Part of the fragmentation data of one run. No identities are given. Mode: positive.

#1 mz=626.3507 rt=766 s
mz,I
343.214,100.0
626.352,68.0
344.227,26.6
328.203,7.2
624.429,6.7
623.397,5.5
345.217,5.1
283.111,4.1
609.238,4.1
417.156,4.0
489.309,4.0
624.196,3.9
468.166,3.8
431.155,3.7

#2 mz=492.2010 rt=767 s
mz,I
311.132,100.0
103.051,89.9
137.061,74.7
462.180,44.6
472.354,44.6
490.150,34.9
286.117,32.5
300.141,32.1
489.335,31.7
312.132,31.3
121.065,30.9
314.113,30.1
117.066,29.3
277.171,28.9

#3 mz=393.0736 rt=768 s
mz,I
393.072,100.0
349.041,13.9
98.095,13.4
378.046,11.0
350.050,10.8
335.028,7.3
345.078,7.3
322.018,6.4
321.010,5.1
379.052,4.5
323.045,4.0
377.040,4.0
380.047,3.6
303.063,3.2

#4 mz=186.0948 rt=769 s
mz,I
102.043,100.0
129.056,77.4
103.058,40.0
115.064,29.5
128.060,27.3
130.065,26.0
133.051,18.1
104.056,16.3
117.062,11.4
143.071,11.0
116.056,10.1
106.034,9.2
144.079,8.3
158.103,7.2

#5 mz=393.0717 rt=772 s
mz,I
98.094,100.0
345.076,71.2
391.187,46.0
375.127,40.3
335.020,36.9
321.015,32.4
378.056,31.2
349.040,30.3
314.091,26.4
290.075,24.6
351.033,24.3
381.302,22.5
277.150,20.4
282.111,20.1

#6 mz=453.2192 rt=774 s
mz,I
453.220,100.0
95.008,13.2
423.168,9.7
451.212,9.3
437.181,9.1
300.157,8.4
301.126,5.5
352.287,5.2
315.181,5.0
319.193,4.9
417.132,4.7
296.123,4.7
428.135,4.2
312.153,4.2

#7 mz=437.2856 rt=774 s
mz,I
437.287,100.0
435.235,10.4
387.242,7.9
387.326,6.9
108.065,6.8
308.171,5.9
277.137,5.7
389.201,5.5
419.203,5.5
404.279,5.4
134.068,5.3
352.076,5.3
390.155,5.3
133.122,5.0

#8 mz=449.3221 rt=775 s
mz,I
447.318,100.0
352.280,37.8
284.122,31.1
297.157,30.7
300.219,30.3
412.314,30.3
287.229,28.0
403.121,25.2
434.319,25.2
296.149,23.2
392.194,22.4
329.095,22.0
301.114,21.7
429.275,21.7

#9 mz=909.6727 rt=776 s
mz,I
399.346,100.0
398.342,70.9
400.348,47.6
401.349,6.0

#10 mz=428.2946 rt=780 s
mz,I
428.299,100.0
371.244,27.8
372.253,7.3
341.209,5.8
355.207,4.4
356.208,3.4
342.197,3.0
357.230,2.7
412.284,2.4
391.276,2.3
260.237,2.0
272.199,1.9
410.283,1.9
331.211,1.8

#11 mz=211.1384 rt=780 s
mz,I
115.058,100.0
103.050,47.4
108.041,46.6
96.075,40.6
141.050,36.1
127.080,32.3
132.088,29.3
114.095,27.8
156.158,27.8
137.003,24.8
98.051,21.8
117.050,17.3
47.905,12.8
114.963,11.3

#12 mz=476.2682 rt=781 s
mz,I
476.270,100.0
331.221,15.8
371.250,7.1
423.322,5.4
316.187,5.3
315.189,5.1
146.066,5.0
387.295,4.6
289.137,4.2
446.231,3.9
405.290,3.8
301.167,3.5
474.266,3.5
118.066,3.2

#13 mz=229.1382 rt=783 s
mz,I
107.046,100.0
115.049,90.3
122.063,38.1
135.090,36.6
153.098,36.6
145.101,35.8
155.063,32.1
117.070,31.3
113.997,29.1
104.049,27.6
123.092,27.6
129.054,27.6
95.069,26.9
106.060,26.1

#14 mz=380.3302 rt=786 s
mz,I
380.331,100.0
117.060,6.7
362.135,6.1
119.079,6.1
315.032,5.2
105.066,4.3
279.203,4.1
337.232,3.9
352.200,3.9
333.130,3.7
325.246,3.6
357.162,3.6
302.071,3.6
274.147,3.4

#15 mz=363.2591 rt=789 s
mz,I
329.222,100.0
275.202,68.0
276.193,63.3
361.216,59.3
277.126,50.7
317.169,50.0
291.180,46.0
127.109,40.7
304.095,38.7
137.044,37.3
303.029,33.3
161.131,32.7
263.077,30.7
319.121,29.3

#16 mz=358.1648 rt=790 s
mz,I
119.051,100.0
358.169,73.0
91.051,69.1
103.052,67.2
148.049,60.1
132.055,48.4
120.062,32.7
191.073,29.5
163.073,26.7
133.035,24.6
315.177,20.9
102.040,18.6
136.048,16.3
105.047,15.6

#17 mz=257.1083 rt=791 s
mz,I
103.054,100.0
118.063,46.9
105.066,41.1
115.056,35.3
104.052,25.3
159.085,19.0
129.066,17.6
91.047,14.1
128.066,13.0
125.090,12.8
141.068,12.3
216.083,11.6
97.059,11.4
130.086,11.1

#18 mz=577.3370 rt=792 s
mz,I
577.342,100.0
559.342,8.9
283.130,6.8
123.078,6.2
575.335,5.5
574.358,4.5
322.153,4.3
281.109,3.6
124.089,3.6
561.331,3.6
138.085,3.5
399.351,3.5
110.065,3.4
274.137,3.3

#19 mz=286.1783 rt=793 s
mz,I
130.065,100.0
269.178,16.1
141.065,12.4
115.046,10.5
123.082,10.5
125.057,9.9
122.060,9.7
268.161,9.5
131.096,9.3
133.051,9.3
267.086,9.3
116.057,9.1
148.014,9.1
254.150,9.1

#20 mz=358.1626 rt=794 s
mz,I
119.045,100.0
356.151,42.0
91.052,28.4
163.077,26.7
105.030,23.9
103.054,18.0
117.036,17.3
102.044,16.1
192.079,15.5
268.094,14.3
94.040,14.1
120.055,14.1
338.090,12.5
136.059,12.2

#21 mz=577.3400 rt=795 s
mz,I
577.335,100.0
124.083,18.5
110.070,11.8
575.220,10.8
111.073,10.4
575.353,9.3
559.316,9.1
277.221,8.8
139.098,8.7
323.192,7.9
279.137,7.8
331.219,7.8
321.213,7.3
558.173,7.3

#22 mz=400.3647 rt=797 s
mz,I
398.342,100.0
98.093,58.3
99.096,6.8
126.128,6.2
107.084,3.9
105.068,2.6
109.100,2.1

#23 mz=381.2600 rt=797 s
mz,I
381.260,100.0
379.230,10.5
105.068,3.5
258.082,2.4
321.126,2.3
336.162,1.9
305.122,1.7
362.154,1.7
132.086,1.7
91.055,1.6
294.136,1.5
327.255,1.5
337.263,1.5
126.092,1.5

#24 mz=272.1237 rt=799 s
mz,I
256.117,100.0
129.052,59.8
133.093,50.5
205.116,49.5
121.069,46.7
132.074,44.9
117.062,43.9
143.085,42.1
146.076,40.2
105.074,39.3
141.052,38.3
107.073,37.4
123.075,37.4
270.097,35.5

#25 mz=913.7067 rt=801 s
mz,I
401.357,100.0
402.359,35.3
400.350,32.0
556.221,15.4
109.096,11.2
575.047,10.7
413.151,10.3
294.153,10.0
401.192,10.0
485.263,10.0
555.107,10.0
297.138,9.8
403.380,9.8
429.268,9.8

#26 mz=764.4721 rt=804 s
mz,I
764.468,100.0
402.338,21.0
383.335,18.4
385.329,15.8
762.122,9.9
384.338,9.5
403.220,8.7
339.167,8.6
360.230,8.6
428.304,8.6
357.078,8.3
546.388,8.3
565.229,8.2
413.207,8.1

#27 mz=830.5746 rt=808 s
mz,I
427.257,100.0
408.281,40.1
353.250,39.3
407.284,34.9
371.260,31.1
424.310,30.3
428.278,21.4
372.262,17.8
425.304,15.3
429.279,14.6
389.270,13.8
354.248,13.4
428.145,6.3
426.268,5.8

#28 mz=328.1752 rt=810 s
mz,I
298.133,100.0
326.133,77.0
111.043,55.8
122.065,47.9
106.071,35.1
307.076,31.5
285.106,30.9
312.200,29.7
95.048,29.1
296.120,28.5
310.195,28.5
279.241,27.3
269.147,26.7
287.146,26.1

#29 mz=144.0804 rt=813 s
mz,I
113.031,100.0
112.021,65.4
99.026,40.4
115.019,33.1
94.996,32.3
126.047,22.1
134.929,3.7

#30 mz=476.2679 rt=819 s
mz,I
476.271,100.0
459.397,29.7
460.403,13.8
289.144,12.7
296.134,10.6
442.379,9.7
441.383,8.3
331.212,8.0
297.154,6.7
298.156,6.4
474.325,6.2
321.182,5.6
275.119,5.4
346.137,5.3

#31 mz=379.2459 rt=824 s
mz,I
379.245,100.0
377.206,3.6
250.116,1.5
319.192,1.5
130.063,1.3
134.038,1.0
105.060,1.0
291.074,1.0
324.239,0.9
171.109,0.8
158.058,0.8
317.076,0.8
146.101,0.7
259.761,0.7

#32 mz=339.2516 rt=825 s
mz,I
303.235,100.0
285.222,86.3
105.072,63.4
97.062,61.0
95.052,42.9
321.253,41.0
104.055,39.5
304.238,32.2
322.259,32.2
286.215,29.8
337.172,28.3
323.111,27.3
107.094,26.8
305.217,25.9

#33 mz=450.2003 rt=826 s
mz,I
284.140,100.0
296.142,66.8
285.142,24.4
448.243,23.4
130.066,21.6
131.064,17.8
297.137,14.3
105.064,13.3
306.173,10.5
413.298,10.1
396.300,9.5
392.228,8.8
278.102,8.7
414.304,7.7

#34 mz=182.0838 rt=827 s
mz,I
182.085,100.0
108.078,98.6
96.042,82.6
136.072,56.8
110.056,55.4
106.065,38.5
97.051,36.2
93.064,26.8
140.066,25.8
115.050,25.3
131.975,25.3
109.057,20.7
122.092,20.2
122.058,19.3

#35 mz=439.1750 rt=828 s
mz,I
439.177,100.0
128.047,31.8
437.287,15.0
129.051,5.7
369.239,5.4
423.049,4.6
353.247,2.6
379.007,2.4
106.064,2.3
421.182,2.3
371.246,2.3
105.059,2.1
397.225,2.0
387.274,2.0

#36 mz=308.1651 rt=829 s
mz,I
308.161,100.0
306.080,28.7
290.158,10.4
143.077,7.9
289.168,6.2
103.052,5.3
279.069,4.7
267.107,4.4
291.140,4.0
107.078,3.6
291.999,3.6
129.064,3.4
124.014,3.3
292.080,3.1

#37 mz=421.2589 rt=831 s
mz,I
421.257,100.0
340.286,27.1
385.305,14.8
384.307,13.5
419.242,12.5
366.291,10.7
402.320,10.7
289.132,10.6
279.090,9.5
105.065,8.9
310.292,8.9
304.182,8.8
387.290,8.4
358.286,8.0

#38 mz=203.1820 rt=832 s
mz,I
105.068,100.0
107.096,69.2
106.074,64.6
103.048,63.9
91.052,57.9
134.110,36.1
96.085,35.3
97.106,33.8
121.056,33.1
118.089,32.3
120.041,32.3
108.071,28.6
95.079,27.1
104.060,25.6

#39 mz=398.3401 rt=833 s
mz,I
398.342,100.0
98.093,13.5
99.096,0.9
126.127,0.7
105.068,0.7
107.082,0.6

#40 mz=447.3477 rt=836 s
mz,I
445.253,100.0
395.238,54.7
367.256,50.6
413.245,50.6
310.114,46.4
431.322,45.2
428.288,44.6
393.264,42.8
271.104,41.1
107.090,36.9
412.330,36.9
109.040,34.5
361.123,33.9
95.076,32.1

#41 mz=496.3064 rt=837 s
mz,I
496.305,100.0
353.243,5.7
427.271,5.7
335.230,4.7
326.121,3.2
480.274,2.9
425.310,2.8
105.071,2.7
144.091,2.7
279.236,2.6
494.264,2.6
296.104,2.6
275.135,2.5
445.338,2.5

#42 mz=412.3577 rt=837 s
mz,I
412.354,100.0
112.110,7.3
410.291,5.4
396.331,5.3
98.088,2.3
107.082,2.2
288.083,2.1
323.212,2.0
108.111,1.8
379.268,1.8
330.185,1.6
148.109,1.6
338.118,1.5
398.350,1.5

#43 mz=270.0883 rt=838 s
mz,I
140.061,100.0
113.035,78.7
167.088,68.0
257.050,68.0
174.135,60.0
268.196,60.0
101.100,58.7
149.076,57.3
251.153,53.3
105.060,48.0
130.152,48.0
116.055,46.7
117.069,46.7
148.064,46.7

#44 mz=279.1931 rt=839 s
mz,I
91.048,100.0
107.028,64.7
277.107,60.2
112.011,57.9
257.109,52.2
218.122,50.0
155.078,47.7
259.132,45.4
105.027,44.3
105.065,44.3
111.000,42.0
259.262,39.7
260.193,36.3
262.116,34.1

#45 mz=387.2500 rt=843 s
mz,I
370.207,100.0
371.211,87.2
385.228,52.0
354.172,46.5
369.226,42.5
338.187,27.9
353.222,21.4
315.204,21.1
373.221,19.6
372.209,18.3
337.165,17.1
339.160,15.8
340.163,14.8
345.183,14.3

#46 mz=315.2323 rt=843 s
mz,I
297.229,100.0
313.162,32.0
103.051,27.8
299.161,26.5
269.117,25.9
145.097,25.6
280.227,22.3
105.061,22.0
107.088,20.4
279.195,19.7
268.154,19.4
117.086,18.8
284.146,16.8
140.046,15.5

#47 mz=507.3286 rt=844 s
mz,I
507.330,100.0
505.291,6.6
373.225,5.1
272.138,4.3
504.282,3.1
259.114,2.8
262.083,2.8
379.171,2.8
311.107,2.7
288.093,2.7
335.105,2.7
126.025,2.6
305.171,2.5
354.129,2.5

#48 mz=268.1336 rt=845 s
mz,I
103.053,100.0
131.049,34.3
121.063,32.9
91.054,10.5
104.055,8.1
266.185,4.7
102.047,3.9
132.054,3.7
143.079,1.7
262.109,1.7
106.060,1.5
94.066,1.4
148.063,1.4
147.112,1.3

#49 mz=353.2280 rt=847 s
mz,I
353.228,100.0
331.230,11.0
351.240,10.4
336.239,6.3
227.845,6.2
336.673,6.2
137.056,5.4
147.046,5.2
307.148,5.1
99.046,5.0
151.070,4.9
328.080,4.8
301.154,4.6
310.172,4.5

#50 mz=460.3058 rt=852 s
mz,I
458.351,100.0
105.068,37.8
288.152,30.9
398.344,30.5
95.088,23.0
270.154,22.4
107.085,20.3
387.293,19.0
109.096,18.5
106.066,16.8
405.300,16.6
91.048,15.4
407.350,15.1
306.167,13.9

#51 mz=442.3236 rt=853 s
mz,I
426.323,100.0
425.310,86.8
440.286,64.2
427.279,51.3
338.099,49.0
423.237,38.5
387.266,35.5
117.088,33.2
315.174,32.5
97.076,23.8
424.257,21.5
109.113,21.1
272.194,21.1
369.245,20.8

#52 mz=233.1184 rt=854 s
mz,I
109.012,100.0
151.033,40.9
124.020,36.8
118.050,11.6
110.014,9.8
92.047,5.9
117.066,4.2
111.003,2.3
115.057,2.3
93.049,2.0
89.037,1.7
108.007,1.6
123.097,1.6
152.042,1.6

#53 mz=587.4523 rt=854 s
mz,I
515.413,100.0
497.395,87.5
533.417,35.1
479.380,33.3
498.415,30.1
516.422,24.4
534.420,21.4
585.248,21.0
335.268,20.8
430.336,19.6
535.437,17.5
127.108,17.3
109.108,17.1
133.104,16.6

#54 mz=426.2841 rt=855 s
mz,I
426.284,100.0
282.165,8.9
411.288,5.6
337.233,3.2
355.265,3.0
371.256,2.6
310.103,2.5
312.180,2.4
313.080,2.4
407.302,2.2
107.081,2.0
283.192,2.0
417.168,1.9
406.150,1.9

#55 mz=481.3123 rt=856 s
mz,I
481.308,100.0
412.290,14.8
430.294,12.4
105.071,10.5
413.282,8.3
479.286,7.8
447.284,6.5
337.244,6.0
426.291,6.0
466.228,5.5
290.149,5.5
380.332,5.3
448.304,5.3
444.291,5.2

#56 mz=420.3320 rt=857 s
mz,I
366.310,100.0
384.303,76.4
374.159,74.8
367.299,50.8
306.276,46.1
348.290,36.3
385.304,35.7
107.082,34.0
307.275,33.8
402.315,32.2
324.298,30.3
351.235,26.8
370.279,22.5
418.149,21.7

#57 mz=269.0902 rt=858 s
mz,I
269.093,100.0
140.052,50.5
116.057,28.3
251.117,23.5
167.063,20.5
135.100,17.4
168.065,15.7
154.068,15.4
141.064,15.0
111.084,13.3
149.083,13.0
105.069,12.6
115.035,12.6
118.908,11.6

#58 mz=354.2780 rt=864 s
mz,I
337.252,100.0
105.066,38.1
308.144,27.9
320.247,26.6
107.083,24.1
336.197,23.6
279.220,18.3
319.243,18.0
290.188,16.5
121.100,14.5
257.108,13.2
252.039,12.9
335.076,12.7
352.266,12.7

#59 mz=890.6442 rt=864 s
mz,I
488.299,100.0
875.630,94.0
413.292,85.4
414.286,47.3
337.254,45.2
467.321,40.0
430.291,39.5
338.253,36.8
412.279,35.8
408.306,30.6
354.278,30.1
466.326,27.4
483.330,25.1
485.336,19.9

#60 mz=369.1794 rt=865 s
mz,I
354.285,100.0
144.077,74.3
337.261,41.0
319.233,40.1
105.077,31.8
310.154,18.3
331.206,18.3
340.145,17.1
367.257,17.1
128.047,15.9
97.029,15.6
250.139,15.3
281.217,15.3
110.037,15.0

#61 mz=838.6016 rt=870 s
mz,I
431.296,100.0
430.295,69.1
465.314,61.2
838.601,27.9
432.308,27.5
408.312,20.8
397.309,16.9
434.340,16.5
398.302,14.4
433.302,13.6
511.172,12.4
433.214,12.2
127.113,11.0
379.298,10.4

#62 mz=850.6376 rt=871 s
mz,I
446.261,100.0
465.320,50.2
430.281,42.4
389.303,41.0
390.308,24.9
372.279,23.5
409.304,22.8
444.320,21.2
429.267,18.9
408.310,18.7
407.309,17.7
445.229,17.7
437.299,17.5
442.297,17.1

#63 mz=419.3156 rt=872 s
mz,I
366.294,100.0
419.314,60.5
384.306,54.3
365.287,47.1
402.309,33.9
401.311,31.3
105.068,29.6
383.284,27.4
348.291,24.8
324.289,22.4
95.083,22.1
385.303,21.3
306.278,19.7
342.297,18.2

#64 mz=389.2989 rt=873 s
mz,I
355.265,100.0
337.247,38.9
105.067,35.9
374.270,35.0
371.252,25.9
373.278,24.3
318.221,20.1
317.212,18.2
354.247,18.2
345.143,17.9
353.245,16.8
106.068,14.7
358.170,13.7
346.245,13.3

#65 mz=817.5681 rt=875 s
mz,I
373.276,100.0
355.262,88.3
356.260,59.3
374.281,52.7
412.274,33.4
409.300,23.5
442.318,23.2
413.263,18.6
373.110,12.1
411.211,11.8
387.181,11.2
459.291,11.2
353.250,10.8
782.556,8.6

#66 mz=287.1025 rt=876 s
mz,I
287.103,100.0
103.043,9.6
285.237,9.5
269.121,6.7
147.091,6.3
105.081,6.2
285.144,6.1
121.076,5.8
128.061,5.4
271.122,5.1
193.096,4.9
104.049,4.8
135.078,4.8
110.056,4.7

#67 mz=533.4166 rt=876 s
mz,I
531.215,100.0
515.310,80.3
531.362,66.7
341.119,54.2
302.135,52.9
301.143,49.0
530.348,46.4
475.269,45.1
405.217,41.2
366.303,38.6
142.051,37.9
130.088,36.6
384.117,36.6
472.440,36.6

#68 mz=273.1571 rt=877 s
mz,I
273.159,100.0
222.772,41.5
107.047,36.3
121.088,31.9
151.099,28.8
115.057,23.1
96.037,21.4
117.069,21.4
99.980,18.3
89.056,17.0
123.097,16.6
105.042,16.2
118.067,16.2
102.042,15.7

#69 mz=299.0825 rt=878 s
mz,I
299.087,100.0
130.067,25.0
99.022,22.6
297.268,20.5
126.031,20.2
146.056,15.2
142.079,14.1
174.059,9.9
105.071,9.3
121.058,9.0
264.733,8.2
295.126,8.0
281.225,7.9
144.107,7.7

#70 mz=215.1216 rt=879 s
mz,I
130.063,100.0
103.045,94.9
118.041,54.2
120.038,50.9
107.043,38.8
115.046,33.2
116.049,32.3
119.039,27.1
131.047,27.1
122.020,26.6
152.063,22.9
129.054,22.4
92.015,19.6
143.067,16.8

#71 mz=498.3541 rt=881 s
mz,I
380.328,100.0
98.094,57.9
442.324,51.7
496.335,38.3
128.060,34.6
324.147,28.7
409.239,28.3
372.252,27.9
481.305,27.9
323.127,27.5
400.143,27.5
450.210,26.3
99.107,23.3
459.304,23.3

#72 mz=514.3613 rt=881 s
mz,I
512.297,100.0
473.218,88.0
432.115,60.2
500.401,60.2
512.114,59.4
485.264,57.9
340.203,54.9
412.319,54.1
296.064,45.9
110.986,45.1
386.151,40.6
352.118,39.9
441.277,38.3
494.195,36.8

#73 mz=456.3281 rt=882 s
mz,I
456.326,100.0
328.132,8.1
329.137,6.9
454.260,5.4
252.110,4.7
343.138,3.4
385.311,3.4
362.011,3.3
333.009,3.1
361.001,3.1
342.156,2.5
365.992,2.5
364.986,2.4
356.228,2.3

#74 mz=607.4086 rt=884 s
mz,I
607.418,100.0
605.291,16.3
604.381,12.1
587.277,11.1
575.431,9.1
98.060,8.5
136.066,8.2
347.196,8.2
448.109,7.9
547.238,7.5
537.988,7.4
122.051,7.2
273.108,7.2
323.160,7.1

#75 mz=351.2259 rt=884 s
mz,I
351.225,100.0
332.231,88.5
261.143,56.4
130.070,41.1
108.058,40.7
316.203,37.3
120.078,22.9
254.136,22.0
302.176,22.0
317.118,21.2
92.051,20.3
107.042,20.3
123.043,19.1
265.160,18.6

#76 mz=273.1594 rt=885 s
mz,I
273.159,100.0
121.078,20.2
105.068,17.4
107.052,15.4
108.056,8.2
122.081,6.7
271.141,6.2
117.062,5.9
151.078,3.9
94.068,3.7
143.114,3.7
120.073,3.6
130.054,3.5
91.049,3.3

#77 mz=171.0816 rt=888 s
mz,I
128.062,100.0
102.044,39.9
126.037,36.1
129.061,19.1
143.087,19.1
98.092,11.2
144.086,11.2
115.066,10.3
157.072,9.4
99.070,9.0
127.940,8.4
141.070,8.4
171.083,8.4
127.053,6.7

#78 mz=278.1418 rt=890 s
mz,I
128.061,100.0
115.052,22.3
129.064,17.8
143.086,9.9
171.080,7.1
105.032,6.5
127.056,5.0
155.061,4.3
141.066,3.6
172.085,3.2
130.069,3.1
117.071,2.7
252.084,2.7
144.086,2.1

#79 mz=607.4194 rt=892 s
mz,I
607.417,100.0
121.106,1.6
589.415,1.5
351.216,1.4
282.202,1.1
363.065,1.1
515.406,1.0
302.129,1.0
350.128,1.0
392.307,1.0
345.045,0.9
410.157,0.9
588.366,0.9
333.169,0.9

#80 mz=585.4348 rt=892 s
mz,I
329.076,100.0
531.410,42.5
513.389,35.3
496.377,20.6
495.373,19.1
515.404,18.3
330.076,16.6
497.399,15.2
133.100,14.8
107.084,14.5
131.081,14.3
532.428,14.2
283.104,13.9
498.407,11.9

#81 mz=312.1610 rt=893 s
mz,I
312.160,100.0
280.127,12.5
143.074,3.9
115.054,3.5
281.131,3.3
310.247,3.2
109.099,3.0
167.077,2.8
130.059,2.7
306.142,2.6
297.160,2.5
285.169,2.4
114.089,2.4
140.045,2.3

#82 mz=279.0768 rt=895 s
mz,I
279.075,100.0
128.060,37.8
251.082,35.2
252.078,9.3
115.051,7.1
146.062,7.0
205.079,6.1
262.105,5.8
177.064,5.4
129.069,5.0
169.062,4.7
143.081,4.6
274.089,3.8
95.082,3.7

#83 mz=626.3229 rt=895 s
mz,I
626.320,100.0
578.298,76.1
608.317,46.9
579.318,22.1
609.324,21.5
263.121,16.7
381.266,11.9
580.302,11.9
624.354,10.5
270.039,9.0
623.417,8.8
281.137,8.4
509.189,7.8
396.332,7.7

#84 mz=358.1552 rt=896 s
mz,I
358.154,100.0
128.044,27.1
299.115,19.8
105.069,14.2
129.040,10.9
303.151,10.9
295.144,10.2
306.253,10.2
356.137,10.2
316.134,10.0
115.069,9.0
287.244,9.0
341.237,8.7
110.052,8.2

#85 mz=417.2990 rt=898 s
mz,I
381.266,100.0
417.293,85.8
363.274,81.4
384.302,55.8
382.288,38.7
105.064,37.2
364.270,30.4
399.280,29.6
302.110,29.1
400.295,26.7
119.084,25.7
95.080,23.8
351.254,23.3
372.138,23.0

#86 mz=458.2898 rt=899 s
mz,I
458.290,100.0
456.330,21.1
394.296,12.9
395.297,5.0
439.284,2.4
105.052,2.4
456.071,2.1
107.046,1.9
378.286,1.7
356.148,1.7
329.134,1.6
333.141,1.4
423.281,1.4
287.091,1.4

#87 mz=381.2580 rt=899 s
mz,I
381.260,100.0
379.242,59.7
347.248,24.2
107.085,19.9
323.167,19.1
313.705,16.4
264.113,15.9
331.189,13.4
94.061,12.8
304.152,12.8
144.085,12.3
327.200,12.3
109.061,11.3
283.117,11.1

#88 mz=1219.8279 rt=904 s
mz,I
813.551,100.0
353.248,61.8
389.269,55.5
814.553,51.2
371.257,35.2
354.251,17.5
815.555,16.7
390.272,14.3
335.235,10.7
372.263,10.1
271.169,3.8
336.238,3.7
816.554,3.4
391.278,2.3

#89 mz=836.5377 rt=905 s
mz,I
430.262,100.0
429.260,63.0
836.532,43.5
431.267,42.7
471.296,22.7
432.269,13.8
448.278,9.2
413.295,8.9
432.166,7.3
379.281,6.0
433.198,5.2
435.177,5.1
465.318,5.1
470.275,4.7

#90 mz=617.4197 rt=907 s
mz,I
389.264,100.0
407.280,69.9
353.244,61.3
371.251,47.7
390.281,46.2
354.242,33.2
408.297,23.7
114.090,21.0
598.370,12.9
475.116,10.0
143.078,9.9
393.058,9.9
460.194,9.9
436.339,9.7

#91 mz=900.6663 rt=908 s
mz,I
426.296,100.0
480.334,89.8
497.356,76.7
496.340,62.0
497.255,53.1
481.331,37.4
495.384,36.4
444.315,31.2
498.137,27.5
427.302,24.9
498.267,23.6
462.305,22.3
271.185,21.3
479.205,21.0

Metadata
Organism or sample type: Bacteria (unidentified marine isolate)
MS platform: micrOTOF-Q II
Medium: A1 liquid medium
Material: bacterial culture extract
Extract: ethyl acetate
Method: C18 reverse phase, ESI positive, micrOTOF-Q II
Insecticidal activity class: C
Title: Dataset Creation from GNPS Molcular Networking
